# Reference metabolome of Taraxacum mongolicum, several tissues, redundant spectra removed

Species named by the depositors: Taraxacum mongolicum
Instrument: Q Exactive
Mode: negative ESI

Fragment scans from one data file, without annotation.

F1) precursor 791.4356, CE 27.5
{"peakList": [[59.0132, 0.077], [152.9953, 0.101], [164.1633, 0.077], [209.1178, 1.000], [227.1292, 0.104], [277.2172, 0.873], [296.3131, 0.096], [342.3369, 0.088]]}

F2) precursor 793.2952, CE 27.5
{"peakList": [[73.0281, 0.031], [99.9246, 0.100], [116.9274, 1.000], [116.9713, 0.100], [117.0182, 0.064], [117.9275, 0.041]]}

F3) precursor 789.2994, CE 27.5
{"peakList": [[59.0125, 0.076], [61.9870, 0.115], [68.9944, 0.716], [69.0332, 0.077], [71.0126, 0.349], [78.9577, 0.069], [87.9241, 0.134], [90.9473, 0.070], [99.0074, 0.072], [103.9190, 0.620], [104.9268, 0.559], [112.9845, 0.832], [112.9980, 0.122], [113.0234, 0.334], [114.9477, 0.324], [123.9454, 0.070], [130.9430, 0.163], [140.9630, 0.087], [142.9430, 0.091], [156.9581, 0.107], [158.9379, 0.209], [171.9455, 0.126], [172.9533, 0.262], [184.9536, 0.225], [198.9688, 0.090], [199.9403, 0.082], [200.9485, 0.088], [277.2171, 0.116], [336.9866, 0.118], [409.0076, 0.363], [451.0544, 0.202], [469.0646, 0.495], [483.0441, 0.841], [501.0559, 0.163], [729.2775, 1.000], [730.2856, 0.113]]}

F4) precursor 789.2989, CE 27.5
{"peakList": [[59.0125, 0.069], [68.9944, 1.000], [69.0333, 0.133], [71.0126, 0.335], [74.9525, 0.083], [87.9240, 0.124], [99.0077, 0.079], [103.9190, 0.631], [104.9268, 0.472], [106.9424, 0.068], [112.9844, 0.966], [112.9970, 0.169], [113.0232, 0.474], [114.9477, 0.451], [123.9453, 0.076], [130.9426, 0.179], [140.9633, 0.071], [142.9428, 0.131], [156.9584, 0.091], [158.9378, 0.185], [171.9458, 0.103], [172.9533, 0.231], [184.9535, 0.295], [198.9697, 0.117], [200.9483, 0.095], [232.9750, 0.076], [277.2186, 0.114], [307.0124, 0.115], [336.9859, 0.087], [409.0079, 0.254], [451.0537, 0.201], [469.0651, 0.428], [483.0440, 0.697], [501.0534, 0.099], [729.2792, 0.729], [730.2828, 0.139]]}

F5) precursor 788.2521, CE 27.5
{"peakList": [[59.0125, 0.442], [71.0125, 0.282], [73.0281, 0.249], [83.0127, 0.102], [85.0281, 0.075], [89.0232, 0.160], [96.9590, 0.270], [101.0232, 0.205], [106.0651, 0.079], [113.0229, 0.119], [116.0495, 0.127], [123.0314, 0.074], [132.0445, 0.077], [134.0600, 0.780], [138.0550, 0.161], [152.0709, 0.109], [160.0394, 0.446], [164.0703, 0.075], [190.0502, 0.194], [192.0658, 1.000], [204.0655, 0.078], [281.0927, 0.077], [307.1090, 0.111], [314.1238, 0.070], [339.1347, 0.330], [501.1895, 0.092], [519.1976, 0.111], [529.1827, 0.382], [559.1932, 0.089], [561.2087, 0.840], [562.2120, 0.119], [650.2343, 0.113], [668.2455, 0.333], [712.2346, 0.161], [726.2495, 0.125], [744.2626, 0.261]]}

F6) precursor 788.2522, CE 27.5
{"peakList": [[59.0125, 0.364], [71.0125, 0.256], [73.0282, 0.216], [83.0125, 0.064], [85.0282, 0.050], [89.0231, 0.130], [101.0232, 0.185], [106.0651, 0.059], [113.0232, 0.069], [116.0495, 0.113], [122.0602, 0.050], [123.0316, 0.078], [132.0446, 0.051], [134.0602, 0.758], [138.0550, 0.185], [152.0709, 0.103], [160.0395, 0.300], [164.0708, 0.078], [190.0501, 0.186], [192.0659, 1.000], [204.0658, 0.062], [296.1134, 0.060], [307.1090, 0.075], [314.1246, 0.061], [339.1348, 0.354], [501.1883, 0.078], [519.1985, 0.115], [529.1826, 0.254], [559.1930, 0.074], [561.2087, 0.866], [562.2103, 0.091], [650.2379, 0.078], [668.2453, 0.194], [712.2363, 0.233], [726.2534, 0.078], [744.2630, 0.229]]}

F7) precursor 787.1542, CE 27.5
{"peakList": [[96.9588, 1.000]]}

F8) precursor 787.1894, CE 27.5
{"peakList": [[59.0125, 0.045], [71.0126, 0.039], [79.9560, 0.054], [96.9589, 1.000], [106.0411, 0.033], [107.0492, 0.038], [109.0285, 0.087], [119.0494, 0.049], [123.0076, 0.051], [123.0441, 0.055], [124.0156, 0.054], [133.0285, 0.155], [137.0233, 0.041], [151.0392, 0.094], [165.0550, 0.118], [175.0392, 0.178], [181.0135, 0.035], [193.0498, 0.107], [195.0294, 0.033], [253.0712, 0.064], [787.1915, 0.349]]}

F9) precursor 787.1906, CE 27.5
{"peakList": [[79.9561, 0.045], [96.9589, 1.000], [107.0490, 0.037], [133.0283, 0.040], [151.0389, 0.041], [787.1907, 0.294]]}

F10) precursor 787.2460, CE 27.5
{"peakList": [[57.0331, 0.036], [59.0125, 0.311], [61.9869, 0.072], [71.0124, 0.216], [78.9578, 0.069], [85.0285, 0.074], [93.0338, 0.052], [96.9589, 1.000], [101.0234, 0.080], [106.9888, 0.045], [107.0492, 0.158], [109.0283, 0.050], [112.9867, 0.047], [113.0235, 0.060], [117.0337, 0.102], [119.0491, 0.190], [125.0239, 0.050], [133.0286, 0.076], [135.0444, 0.079], [145.0288, 0.206], [149.0075, 0.047], [151.0394, 0.366], [159.0441, 0.288], [165.0546, 0.061], [177.0559, 0.039], [189.0547, 0.088], [191.0551, 0.081], [210.9956, 0.088], [215.0724, 0.038], [217.0501, 0.055], [299.0201, 0.043], [357.0984, 0.051], [667.3156, 0.062], [683.4024, 0.128], [701.4172, 0.096], [731.1627, 0.056]]}

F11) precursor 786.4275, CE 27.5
{"peakList": [[61.9870, 1.000], [80.9639, 0.074], [277.2171, 0.052], [289.1810, 0.037]]}

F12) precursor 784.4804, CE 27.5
{"peakList": [[96.9588, 0.634], [265.1476, 1.000], [266.1511, 0.044]]}
